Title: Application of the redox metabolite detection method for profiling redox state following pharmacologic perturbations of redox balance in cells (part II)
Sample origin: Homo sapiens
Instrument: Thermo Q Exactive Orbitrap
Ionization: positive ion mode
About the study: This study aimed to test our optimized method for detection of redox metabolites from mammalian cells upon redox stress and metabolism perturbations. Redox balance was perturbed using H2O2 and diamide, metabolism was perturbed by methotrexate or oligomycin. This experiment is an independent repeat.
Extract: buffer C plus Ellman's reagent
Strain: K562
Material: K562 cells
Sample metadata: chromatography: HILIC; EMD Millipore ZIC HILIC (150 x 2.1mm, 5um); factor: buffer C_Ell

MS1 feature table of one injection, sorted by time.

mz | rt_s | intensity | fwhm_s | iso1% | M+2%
306.092 | 748 | 4.1e5 | 13 | - | -
616.080 | 748 | 1.6e5 | 17 | - | -
827.753 | 748 | 1.5e5 | 43 | - | -
191.139 | 748 | 1.3e5 | 20 | - | -
617.063 | 748 | 1.2e5 | 20 | - | -
543.920 | 748 | 4.9e4 | 17 | - | -
223.063 | 748 | 4.8e4 | 41 | - | -
155.079 | 750 | 2.2e5 | 17 | - | -
527.957 | 750 | 1.2e5 | 33 | - | -
328.074 | 750 | 1.2e5 | 15 | - | -
353.002 | 750 | 1.1e5 | 26 | - | -
151.096 | 750 | 9.6e4 | 235 | - | -
639.047 | 750 | 6.6e4 | 13 | - | -
638.063 | 750 | 6.4e4 | 9 | - | -
110.071 | 750 | 6.4e4 | 74 | - | -
392.995 | 750 | 5.0e4 | 22 | - | -
185.630 | 750 | 4.9e4 | 15 | - | -
70.065 | 753 | 2.1e5 | 22 | - | -
344.184 | 753 | 2.0e5 | 17 | - | -
710.649 | 753 | 1.9e5 | 26 | - | -
828.757 | 753 | 1.1e5 | 37 | - | -
371.013 | 753 | 9.1e4 | 30 | - | -
495.075 | 753 | 9.0e4 | 17 | - | -
179.128 | 753 | 9.0e4 | 26 | - | -
828.923 | 753 | 8.4e4 | 13 | - | -
177.061 | 753 | 8.3e4 | 15 | - | -
183.078 | 753 | 7.7e4 | 222 | - | -
151.112 | 753 | 6.1e4 | 137 | - | -
993.704 | 753 | 5.9e4 | 22 | - | -
193.143 | 753 | 5.1e4 | 15 | - | -
357.249 | 755 | 4.4e5 | 24 | - | -
828.589 | 755 | 2.1e5 | 37 | - | -
129.066 | 755 | 5.2e4 | 35 | - | -
250.188 | 755 | 4.9e4 | 20 | - | -
619.914 | 755 | 4.7e4 | 28 | - | -
828.255 | 757 | 4.5e5 | 43 | - | -
828.088 | 757 | 3.8e5 | 50 | 89 | -
143.106 | 757 | 5.1e4 | 17 | - | -
384.966 | 759 | 2.1e5 | 46 | - | -
236.998 | 759 | 2.0e5 | 43 | - | -
446.083 | 759 | 1.4e5 | 15 | - | -
313.175 | 759 | 1.2e5 | 235 | - | -
165.088 | 759 | 8.2e4 | 54 | - | -
358.252 | 759 | 7.9e4 | 24 | - | -
400.243 | 759 | 7.3e4 | 122 | - | -
300.201 | 759 | 5.4e4 | 35 | - | -
225.196 | 759 | 5.3e4 | 37 | - | -
219.195 | 759 | 5.1e4 | 43 | - | -
538.162 | 759 | 4.9e4 | 30 | - | -
827.921 | 761 | 3.1e5 | 41 | - | -
152.128 | 761 | 4.8e4 | 41 | - | -
189.134 | 763 | 3.9e5 | 26 | - | -
206.055 | 766 | 3.6e5 | 24 | - | -
320.000 | 766 | 3.0e5 | 24 | 14 | -
442.958 | 766 | 2.7e5 | 17 | 16 | -
278.974 | 766 | 1.9e5 | 24 | - | -
181.990 | 766 | 1.7e5 | 20 | - | -
477.968 | 766 | 1.6e5 | 15 | - | -
237.196 | 766 | 1.3e5 | 235 | - | -
176.961 | 766 | 1.3e5 | 17 | - | -
304.023 | 766 | 1.2e5 | 24 | - | -
270.148 | 766 | 1.1e5 | 26 | - | -
296.984 | 766 | 1.0e5 | 24 | - | -
316.187 | 766 | 9.0e4 | 28 | - | -
436.941 | 766 | 8.8e4 | 17 | - | -
235.080 | 766 | 7.6e4 | 30 | - | -
210.100 | 766 | 6.1e4 | 13 | - | -
440.267 | 766 | 6.0e4 | 20 | - | -
638.972 | 766 | 5.8e4 | 9 | - | -
193.094 | 766 | 5.7e4 | 17 | - | -
454.952 | 766 | 5.3e4 | 13 | - | -
615.014 | 766 | 5.3e4 | 15 | - | -
448.362 | 766 | 4.9e4 | 9 | - | -
144.102 | 768 | 6.2e5 | 24 | 9 | -
376.951 | 768 | 1.3e5 | 24 | - | -
406.144 | 768 | 9.0e4 | 13 | - | -
345.049 | 768 | 8.5e4 | 22 | - | -
259.938 | 768 | 7.7e4 | 17 | - | -
147.162 | 768 | 4.9e4 | 13 | - | -
322.033 | 768 | 4.7e4 | 17 | - | -
234.076 | 770 | 9.4e5 | 30 | - | -
142.948 | 770 | 4.9e5 | 63 | - | -
988.701 | 770 | 2.9e5 | 7 | - | -
933.608 | 770 | 2.6e5 | 7 | - | -
464.940 | 770 | 2.5e5 | 22 | 17 | -
243.157 | 770 | 1.6e5 | 24 | 30 | -
499.950 | 770 | 1.3e5 | 22 | - | -
284.991 | 770 | 1.1e5 | 20 | - | -
183.110 | 770 | 9.1e4 | 13 | - | -
406.948 | 770 | 9.1e4 | 30 | - | -
710.649 | 770 | 8.9e4 | 9 | - | -
483.973 | 770 | 7.8e4 | 17 | - | -
360.973 | 770 | 6.9e4 | 20 | - | -
220.925 | 770 | 6.4e4 | 57 | - | -
236.072 | 770 | 6.0e4 | 22 | - | -
679.898 | 770 | 6.0e4 | 15 | - | -
476.934 | 770 | 4.8e4 | 9 | - | -
161.079 | 770 | 4.8e4 | 24 | - | -
455.883 | 770 | 4.6e4 | 17 | - | -
933.720 | 772 | 2.0e5 | 24 | - | -
988.820 | 772 | 1.3e5 | 15 | - | -
398.933 | 772 | 8.1e4 | 20 | - | -
458.921 | 772 | 7.7e4 | 15 | - | -
203.052 | 772 | 5.5e4 | 17 | - | -
578.882 | 772 | 4.7e4 | 13 | - | -
160.075 | 774 | 4.6e5 | 46 | - | -
130.086 | 774 | 3.4e5 | 17 | - | -
988.467 | 774 | 2.0e5 | 17 | - | -
933.664 | 774 | 1.9e5 | 22 | - | -
392.129 | 774 | 9.5e4 | 13 | - | -
988.939 | 774 | 9.0e4 | 17 | - | -
232.042 | 774 | 6.5e4 | 24 | - | -
158.117 | 774 | 4.8e4 | 22 | - | -
988.584 | 776 | 2.5e5 | 20 | - | -
175.144 | 776 | 2.0e5 | 22 | - | -
933.942 | 776 | 1.9e5 | 9 | - | -
988.525 | 776 | 1.9e5 | 24 | - | -
363.923 | 776 | 1.4e5 | 35 | - | -
261.120 | 776 | 1.0e5 | 52 | - | -
177.102 | 776 | 1.0e5 | 48 | - | -
250.050 | 776 | 9.7e4 | 33 | - | -
125.036 | 776 | 5.8e4 | 94 | - | -
988.643 | 779 | 2.6e5 | 13 | - | -
933.831 | 779 | 2.1e5 | 22 | - | -
933.885 | 779 | 2.0e5 | 20 | - | -
203.183 | 779 | 9.1e4 | 194 | - | -
884.472 | 779 | 7.4e4 | 9 | - | -
603.023 | 781 | 8.5e5 | 15 | 19 | 6
422.035 | 781 | 4.3e5 | 15 | 9 | -
625.004 | 781 | 3.7e5 | 15 | 19 | -
581.040 | 781 | 2.7e5 | 15 | 15 | -
988.878 | 781 | 1.9e5 | 15 | - | -
934.053 | 781 | 1.2e5 | 26 | - | -
476.078 | 781 | 8.8e4 | 15 | - | -
646.986 | 781 | 6.6e4 | 13 | - | -
448.363 | 781 | 6.5e4 | 9 | - | -
618.986 | 781 | 6.4e4 | 13 | - | -
212.105 | 781 | 6.2e4 | 11 | - | -
139.018 | 781 | 5.3e4 | 41 | - | -
170.092 | 781 | 5.1e4 | 65 | - | -
153.091 | 781 | 4.7e4 | 9 | - | -
933.775 | 783 | 2.6e5 | 13 | - | -
884.788 | 783 | 1.0e5 | 13 | - | -
884.734 | 783 | 9.6e4 | 17 | - | -
155.106 | 783 | 6.4e4 | 181 | - | -
163.075 | 783 | 6.3e4 | 139 | - | -
285.199 | 785 | 6.0e4 | 33 | - | -
358.233 | 785 | 4.8e4 | 20 | - | -
431.383 | 785 | 4.7e4 | 46 | - | -
710.647 | 787 | 7.3e4 | 18 | - | -
545.964 | 787 | 7.2e4 | 31 | - | -
428.274 | 787 | 6.4e4 | 35 | - | -
203.150 | 787 | 6.0e4 | 15 | - | -
319.160 | 787 | 5.0e4 | 24 | - | -
308.090 | 787 | 4.9e4 | 13 | - | -
561.943 | 790 | 7.9e4 | 26 | - | -
523.997 | 792 | 7.9e5 | 28 | - | -
477.062 | 792 | 7.4e5 | 17 | 14 | -
499.044 | 792 | 2.8e5 | 13 | 15 | -
545.979 | 792 | 1.5e5 | 26 | - | -
563.976 | 792 | 1.1e5 | 24 | - | -
933.499 | 792 | 6.4e4 | 9 | - | -
152.056 | 792 | 6.1e4 | 33 | - | -
257.153 | 792 | 5.3e4 | 28 | - | -
325.159 | 794 | 1.4e5 | 18 | - | -
487.213 | 794 | 9.5e4 | 20 | - | -
137.064 | 794 | 8.0e4 | 28 | - | -
282.221 | 794 | 5.1e4 | 70 | - | -
521.026 | 794 | 5.1e4 | 9 | - | -
714.641 | 796 | 5.6e5 | 59 | - | -
933.998 | 796 | 1.2e5 | 11 | - | -
525.001 | 796 | 1.1e5 | 26 | - | -
567.961 | 796 | 7.2e4 | 24 | - | -
219.195 | 796 | 4.6e4 | 15 | - | -
779.881 | 798 | 1.9e5 | 26 | - | -
779.334 | 798 | 1.0e5 | 11 | - | -
220.133 | 798 | 6.0e4 | 28 | - | -
186.912 | 798 | 5.9e4 | 15 | - | -
169.122 | 798 | 5.0e4 | 20 | - | -
131.162 | 798 | 4.9e4 | 22 | - | -
164.930 | 801 | 2.1e5 | 26 | - | -
621.818 | 801 | 9.5e4 | 15 | - | -
218.984 | 801 | 9.0e4 | 31 | - | -
715.143 | 801 | 7.7e4 | 13 | - | -
177.957 | 801 | 5.4e4 | 31 | - | -
128.953 | 803 | 2.3e5 | 26 | - | -
262.906 | 803 | 1.4e5 | 54 | - | -
857.167 | 803 | 7.8e4 | 11 | 117 | -
612.692 | 803 | 7.1e4 | 9 | - | -
203.006 | 803 | 6.4e4 | 24 | - | -
217.950 | 803 | 5.3e4 | 15 | - | -
137.076 | 805 | 2.0e5 | 26 | - | -
857.267 | 805 | 1.4e5 | 15 | - | -
139.075 | 805 | 7.2e4 | 42 | - | -
952.517 | 805 | 6.5e4 | 13 | - | -
139.077 | 805 | 6.3e4 | 26 | - | -
448.362 | 805 | 5.4e4 | 26 | - | -
316.187 | 805 | 4.8e4 | 18 | - | -
714.975 | 807 | 3.1e5 | 39 | - | -
779.608 | 807 | 2.8e5 | 33 | - | -
138.068 | 807 | 1.7e5 | 33 | - | -
137.075 | 807 | 1.4e5 | 24 | - | -
779.517 | 809 | 2.8e5 | 39 | - | -
715.059 | 809 | 2.1e5 | 28 | - | -
137.065 | 809 | 1.9e5 | 22 | - | -
779.335 | 809 | 1.4e5 | 28 | - | -
356.157 | 809 | 1.3e5 | 81 | - | -
659.592 | 809 | 1.2e5 | 44 | - | -
147.105 | 809 | 1.1e5 | 9 | - | -
612.909 | 809 | 7.0e4 | 9 | - | -
251.185 | 809 | 5.8e4 | 70 | - | -
409.011 | 809 | 5.6e4 | 13 | - | -
191.076 | 811 | 6.8e5 | 24 | 9 | -
714.892 | 811 | 4.2e5 | 39 | - | -
659.747 | 811 | 4.0e5 | 35 | - | -
714.474 | 811 | 3.7e5 | 46 | 148 | -
779.699 | 811 | 3.0e5 | 20 | - | -
289.053 | 811 | 2.6e5 | 22 | - | -
659.670 | 811 | 2.3e5 | 24 | - | -
311.035 | 811 | 1.8e5 | 13 | - | -
709.646 | 811 | 1.7e5 | 28 | - | -
226.086 | 811 | 1.6e5 | 22 | - | -
857.466 | 811 | 1.6e5 | 20 | - | -
612.621 | 811 | 1.3e5 | 11 | - | -
189.134 | 811 | 1.1e5 | 22 | - | -
231.069 | 811 | 1.1e5 | 31 | - | -
387.029 | 811 | 1.1e5 | 15 | - | -
225.052 | 811 | 9.4e4 | 24 | - | -
255.097 | 811 | 9.0e4 | 33 | - | -
283.036 | 811 | 7.9e4 | 28 | - | -
509.090 | 811 | 6.8e4 | 17 | - | -
209.074 | 811 | 6.6e4 | 24 | - | -
451.123 | 811 | 6.4e4 | 9 | - | -
267.112 | 811 | 5.2e4 | 20 | - | -
355.154 | 814 | 8.1e5 | 78 | - | -
714.725 | 814 | 6.9e5 | 42 | - | -
218.186 | 814 | 4.6e5 | 63 | 11 | -
714.392 | 814 | 1.8e5 | 24 | - | -
399.143 | 814 | 1.5e5 | 42 | - | -
293.217 | 814 | 1.4e5 | 15 | - | -
147.118 | 814 | 1.3e5 | 9 | - | -
827.920 | 814 | 1.1e5 | 17 | - | -
715.225 | 814 | 1.1e5 | 11 | - | -
359.163 | 814 | 9.3e4 | 11 | - | -
210.108 | 814 | 7.3e4 | 22 | - | -
432.255 | 814 | 7.2e4 | 9 | - | -
305.018 | 814 | 7.1e4 | 24 | - | -
487.107 | 814 | 7.0e4 | 9 | - | -
670.102 | 814 | 6.4e4 | 11 | - | -
102.091 | 814 | 5.8e4 | 11 | - | -
137.113 | 814 | 5.7e4 | 22 | - | -
429.141 | 814 | 5.5e4 | 11 | - | -
265.179 | 814 | 5.4e4 | 70 | - | -
400.243 | 814 | 5.2e4 | 42 | - | -
353.146 | 814 | 4.7e4 | 9 | - | -
714.558 | 816 | 6.3e5 | 28 | - | -
84.081 | 816 | 5.8e5 | 17 | - | -
129.102 | 816 | 5.3e5 | 17 | - | -
148.110 | 816 | 2.1e5 | 17 | - | -
612.835 | 816 | 1.7e5 | 13 | - | -
857.367 | 816 | 1.4e5 | 17 | - | -
137.077 | 816 | 7.9e4 | 35 | - | -
366.214 | 816 | 7.4e4 | 13 | - | -
212.105 | 816 | 7.4e4 | 11 | - | -
154.123 | 816 | 6.2e4 | 13 | - | -
315.187 | 816 | 4.9e4 | 11 | - | -
468.181 | 818 | 4.9e5 | 11 | 25 | -
137.103 | 818 | 4.5e5 | 17 | - | -
659.823 | 818 | 3.3e5 | 20 | - | -
506.128 | 818 | 7.0e4 | 11 | - | -
169.122 | 818 | 5.0e4 | 22 | - | -
304.065 | 820 | 6.6e5 | 13 | 13 | -
367.134 | 820 | 5.8e5 | 13 | 13 | -
366.040 | 820 | 5.1e5 | 13 | 18 | -
659.977 | 820 | 3.9e5 | 9 | - | -
665.127 | 820 | 2.4e5 | 11 | - | -
612.693 | 820 | 1.9e5 | 9 | - | -
276.071 | 820 | 1.9e5 | 13 | - | -
286.055 | 820 | 1.7e5 | 13 | - | -
687.108 | 820 | 1.5e5 | 9 | - | -
464.017 | 820 | 1.5e5 | 17 | - | -
388.022 | 820 | 1.4e5 | 17 | - | -
137.066 | 820 | 1.4e5 | 13 | - | -
555.145 | 820 | 1.3e5 | 11 | - | -
360.032 | 820 | 1.2e5 | 13 | - | -
258.060 | 820 | 1.1e5 | 13 | - | -
710.650 | 820 | 1.0e5 | 7 | - | -
128.070 | 820 | 8.7e4 | 46 | - | -
194.044 | 820 | 8.7e4 | 9 | - | -
485.999 | 820 | 7.1e4 | 17 | - | -
169.133 | 820 | 6.5e4 | 105 | - | -
490.164 | 820 | 6.5e4 | 9 | - | -
401.049 | 820 | 5.9e4 | 9 | - | -
439.086 | 820 | 5.2e4 | 20 | - | -
177.109 | 820 | 5.0e4 | 15 | - | -
120.055 | 820 | 4.9e4 | 20 | - | -
174.123 | 820 | 4.7e4 | 9 | - | -
659.900 | 822 | 2.6e5 | 35 | - | -
779.882 | 822 | 1.9e5 | 9 | - | -
428.274 | 822 | 7.2e4 | 28 | - | -
146.159 | 822 | 5.8e4 | 15 | - | -
233.124 | 825 | 6.9e4 | 9 | - | -
660.053 | 827 | 8.1e4 | 9 | - | -
154.086 | 827 | 7.1e4 | 22 | - | -
431.383 | 827 | 5.0e4 | 11 | - | -
463.146 | 827 | 4.7e4 | 13 | - | -
152.128 | 827 | 4.6e4 | 13 | - | -
143.039 | 829 | 9.2e4 | 70 | - | -
162.929 | 829 | 6.5e4 | 17 | - | -
146.159 | 829 | 6.2e4 | 17 | - | -
212.085 | 829 | 6.0e4 | 13 | - | -
236.998 | 829 | 6.0e4 | 15 | - | -
257.153 | 829 | 5.7e4 | 17 | - | -
177.957 | 829 | 5.4e4 | 15 | - | -
139.018 | 829 | 5.2e4 | 13 | - | -
538.162 | 829 | 5.0e4 | 13 | - | -
128.953 | 831 | 2.4e5 | 17 | - | -
715.142 | 831 | 1.0e5 | 9 | - | -
262.906 | 831 | 1.0e5 | 13 | - | -
266.966 | 831 | 1.0e5 | 52 | - | -
384.966 | 831 | 5.4e4 | 11 | - | -
202.921 | 831 | 5.1e4 | 13 | - | -
198.905 | 831 | 4.9e4 | 11 | - | -
175.125 | 833 | 1.7e5 | 7 | - | -
70.065 | 833 | 1.1e5 | 9 | - | -
217.950 | 833 | 5.8e4 | 13 | - | -
186.912 | 833 | 5.2e4 | 11 | - | -
779.790 | 835 | 1.3e5 | 13 | - | -
621.693 | 835 | 9.3e4 | 24 | - | -
70.065 | 838 | 3.7e5 | 7 | - | -
317.059 | 838 | 3.1e5 | 11 | - | -
295.077 | 838 | 2.5e5 | 11 | - | -
709.647 | 838 | 1.8e5 | 9 | - | -
130.142 | 838 | 1.3e5 | 44 | - | -
241.064 | 838 | 9.4e4 | 9 | - | -
132.102 | 838 | 7.9e4 | 20 | - | -
220.133 | 838 | 7.5e4 | 31 | - | -
252.996 | 838 | 7.3e4 | 81 | - | -
536.007 | 838 | 6.6e4 | 13 | - | -
159.168 | 838 | 5.9e4 | 50 | - | -
223.063 | 838 | 5.4e4 | 11 | - | -
163.075 | 838 | 5.2e4 | 24 | - | -
621.191 | 840 | 2.8e5 | 20 | - | -
175.180 | 840 | 2.7e5 | 9 | - | -
491.171 | 840 | 1.8e5 | 35 | - | -
576.408 | 840 | 7.4e4 | 13 | - | -
238.180 | 840 | 6.9e4 | 41 | - | -
82.014 | 840 | 4.9e4 | 31 | - | -
234.185 | 842 | 1.5e5 | 384 | - | -
159.116 | 842 | 1.1e5 | 15 | - | -
198.097 | 842 | 1.1e5 | 15 | - | -
151.111 | 842 | 6.6e4 | 26 | - | -
231.076 | 844 | 9.4e4 | 35 | - | -
393.193 | 846 | 5.7e5 | 28 | - | -
175.180 | 846 | 5.1e5 | 17 | - | -
175.104 | 846 | 3.3e5 | 15 | - | -
175.092 | 846 | 2.0e5 | 13 | - | -
213.074 | 846 | 1.7e5 | 35 | - | -
175.142 | 846 | 1.6e5 | 9 | - | -
839.389 | 846 | 1.0e5 | 19 | - | -
330.008 | 846 | 9.8e4 | 208 | - | -
174.867 | 846 | 9.5e4 | 13 | - | -
235.047 | 846 | 7.9e4 | 13 | - | -
90.091 | 846 | 7.0e4 | 139 | - | -
120.102 | 846 | 6.7e4 | 20 | - | -
545.324 | 848 | 9.6e5 | 17 | - | -
697.452 | 848 | 7.2e5 | 15 | 28 | -
70.065 | 848 | 6.9e5 | 11 | - | -
709.790 | 848 | 4.9e5 | 30 | - | -
112.112 | 848 | 4.5e5 | 78 | - | -
254.092 | 848 | 2.6e5 | 41 | - | -
119.089 | 848 | 1.9e5 | 506 | - | -
158.154 | 848 | 1.7e5 | 517 | - | -
174.803 | 848 | 1.6e5 | 13 | - | -
827.918 | 848 | 1.6e5 | 15 | - | -
368.195 | 848 | 1.6e5 | 28 | - | -
112.087 | 848 | 1.6e5 | 17 | - | -
73.063 | 848 | 1.5e5 | 19 | - | -
358.184 | 848 | 1.3e5 | 17 | - | -
175.371 | 848 | 1.2e5 | 13 | - | -
175.108 | 851 | 9.0e5 | 22 | - | -
719.434 | 851 | 6.8e5 | 17 | 39 | -
219.108 | 851 | 5.3e5 | 22 | - | -
175.056 | 851 | 4.7e5 | 17 | - | -
621.317 | 851 | 4.5e5 | 19 | - | -
157.108 | 851 | 4.4e5 | 24 | - | -
175.106 | 851 | 3.8e5 | 22 | - | -
567.306 | 851 | 3.7e5 | 24 | - | -
561.288 | 851 | 2.4e5 | 17 | - | -
741.415 | 851 | 2.3e5 | 15 | - | -
114.102 | 851 | 2.3e5 | 17 | - | -
387.176 | 851 | 2.3e5 | 24 | - | -
735.400 | 851 | 1.9e5 | 11 | - | -
871.561 | 851 | 1.7e5 | 13 | - | -
359.238 | 851 | 1.5e5 | 19 | - | -
141.091 | 851 | 6.8e4 | 13 | - | -
714.808 | 853 | 3.5e5 | 6 | - | -
292.197 | 853 | 3.0e5 | 22 | - | -
621.066 | 853 | 2.7e5 | 6 | - | -
546.327 | 853 | 2.7e5 | 15 | - | -
